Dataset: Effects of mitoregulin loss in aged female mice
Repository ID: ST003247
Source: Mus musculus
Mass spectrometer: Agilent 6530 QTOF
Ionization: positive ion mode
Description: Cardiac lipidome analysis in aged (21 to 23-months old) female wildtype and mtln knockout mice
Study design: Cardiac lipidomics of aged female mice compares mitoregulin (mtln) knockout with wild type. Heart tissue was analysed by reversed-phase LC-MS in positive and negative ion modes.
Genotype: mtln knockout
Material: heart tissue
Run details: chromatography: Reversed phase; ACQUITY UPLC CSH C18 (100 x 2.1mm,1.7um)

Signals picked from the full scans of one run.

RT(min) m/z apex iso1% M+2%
13.63 992.862 1.5e5 70 77
13.63 1006.877 9.3e4 70 -
13.63 927.765 8.3e4 58 -
13.67 1018.874 9.7e4 73 -
13.67 690.615 4.6e4 52 14
13.68 948.799 1.2e6 69 -
13.68 1032.889 6.6e4 70 -
13.68 834.749 3.1e4 57 19
13.69 953.751 1.0e5 65 -
13.69 974.812 5.8e4 71 -
13.70 860.766 1.3e5 56 17
13.70 953.760 1.0e5 65 -
13.74 116.144 4.6e5 8 -
13.75 886.787 2.0e5 61 18
13.79 955.772 4.4e4 - -
13.80 994.882 1.2e5 69 30
13.80 929.759 9.5e4 61 20
13.80 1008.896 8.5e4 68 23
13.80 912.804 8.5e4 - -
13.80 1020.891 4.8e4 67 26
13.80 1034.906 3.3e4 71 26
13.81 924.806 1.4e6 66 23
13.82 950.820 7.0e5 66 23
13.84 829.804 8.1e5 57 15
13.84 914.895 5.4e4 31 -
13.84 828.793 4.4e4 - -
13.84 834.757 3.7e4 55 16
13.86 976.836 4.9e4 67 30
13.86 796.742 4.1e4 54 15
13.88 822.761 4.3e5 55 15
13.88 892.837 6.5e4 60 19
13.88 906.840 4.9e4 61 20
13.88 936.807 2.9e4 63 -
13.89 853.732 5.7e4 56 17
13.90 918.856 2.8e5 62 19
13.90 932.870 1.6e5 61 19
13.92 848.778 2.2e6 59 19
13.93 958.886 3.4e5 67 21
13.93 879.750 1.1e5 59 17
13.93 895.720 2.7e4 62 29
13.94 944.872 6.5e5 66 22
13.94 930.851 5.3e4 60 -
13.95 874.793 7.5e6 62 21
13.95 876.022 2.9e5 29 -
13.96 877.164 3.3e4 - -
13.99 903.189 4.7e4 - -
14.00 900.809 9.6e6 65 23
14.01 956.868 6.3e4 67 -
14.02 970.887 7.7e5 71 25
14.03 984.902 4.3e5 69 23
14.03 905.767 1.6e5 60 20
14.05 921.736 3.8e4 60 27
14.07 996.900 6.7e4 66 -
14.08 926.823 7.6e5 63 24
14.08 1010.915 4.1e4 68 25
14.12 924.808 3.2e5 62 -
14.13 976.838 5.3e4 70 -
14.14 950.825 1.1e6 68 33
14.14 955.782 8.6e4 65 -
14.14 1020.900 7.9e4 70 35
14.14 1034.915 5.7e4 72 35
14.14 836.774 3.9e4 58 18
14.18 862.790 1.4e5 57 18
14.18 932.836 2.8e4 - -
14.21 888.806 3.0e5 61 18
14.22 914.822 1.9e5 61 21
14.22 893.760 3.1e4 60 22
14.27 978.852 5.4e4 68 29
14.27 957.792 3.1e4 - -
14.28 953.839 1.8e5 35 10
14.28 931.776 4.4e4 - -
14.31 926.822 5.8e5 65 -
14.31 908.812 4.3e4 60 -
14.32 855.743 3.9e4 56 17
14.33 920.866 2.8e5 60 18
14.33 824.772 2.2e5 55 15
14.33 881.761 7.8e4 67 -
14.34 850.789 2.1e6 59 19
14.34 894.841 2.8e4 60 23
14.35 876.796 5.6e6 62 20
14.35 946.883 5.8e5 66 22
14.35 960.888 3.1e5 64 21
14.35 934.872 1.5e5 61 19
14.37 906.831 6.4e4 - -
14.37 879.038 5.9e4 - -
14.37 932.863 5.3e4 58 -
14.38 904.828 1.3e6 - -
14.41 972.898 6.2e5 69 24
14.41 986.921 3.3e5 68 -
14.41 958.880 4.9e4 - -
14.43 928.844 8.4e5 70 -
14.43 998.920 7.5e4 - -
14.43 931.853 5.7e4 - -
14.44 907.785 1.7e5 - -
14.44 369.355 7.7e4 - -
14.46 954.857 1.5e5 61 -
14.48 952.842 9.2e4 66 -
14.48 978.857 5.0e4 65 -
14.50 864.808 1.0e5 60 20
14.51 890.825 2.8e5 62 19
14.51 980.870 5.1e4 - -
14.51 860.811 2.9e4 56 20
14.52 916.840 2.7e5 63 21
14.53 942.854 6.1e4 62 -
14.54 981.873 3.2e4 - -
14.58 936.857 3.8e4 - -
14.59 883.777 4.2e4 60 20
14.60 904.839 2.5e6 64 23
14.60 878.823 1.3e6 61 20
14.60 974.916 3.4e5 67 23
14.60 988.931 2.5e5 66 22
14.60 948.900 2.1e5 65 21
14.60 852.806 1.9e5 56 17
14.60 962.913 1.5e5 63 20
14.60 922.881 3.4e4 63 23
14.61 930.855 8.3e5 69 24
14.61 1000.930 9.3e4 69 -
14.61 909.794 7.8e4 70 29
14.61 1014.946 6.5e4 68 -
14.63 956.870 2.8e5 66 -
14.63 935.822 2.8e4 - -
14.65 982.885 6.1e4 67 -
14.69 918.856 1.1e5 62 25
14.69 892.839 4.7e4 62 26
14.69 862.828 3.9e4 58 23
14.70 944.872 7.9e4 66 -
14.70 970.886 3.9e4 68 -
14.73 964.891 2.9e4 64 -
14.75 932.872 3.1e5 63 21
14.75 906.855 2.5e5 59 20
14.75 1002.948 5.7e4 71 28
14.75 991.945 3.4e4 40 -
14.75 881.839 3.3e4 39 -
14.75 977.935 3.2e4 39 -
14.76 958.887 2.7e5 66 -
14.76 984.903 1.2e5 66 -
14.76 1028.963 5.7e4 73 -
14.76 1016.962 5.5e4 69 26
14.76 1042.979 4.5e4 70 -
14.80 317.145 4.6e4 - -
14.80 946.885 3.9e4 64 -
14.82 972.900 3.8e4 67 -
14.82 303.129 3.6e4 - -
14.85 960.900 8.6e4 64 -
14.86 986.916 8.6e4 68 -
14.89 1127.064 4.6e4 85 37
14.95 988.927 2.9e4 70 -
15.08 317.149 4.2e4 - -
15.09 1263.192 7.6e5 101 50
15.09 317.145 4.2e4 - -
15.09 303.129 3.4e4 - -
15.17 1331.264 2.0e5 108 54
17.60 102.128 2.8e6 8 -
17.60 116.144 8.1e5 8 -
17.60 130.159 9.3e4 10 -
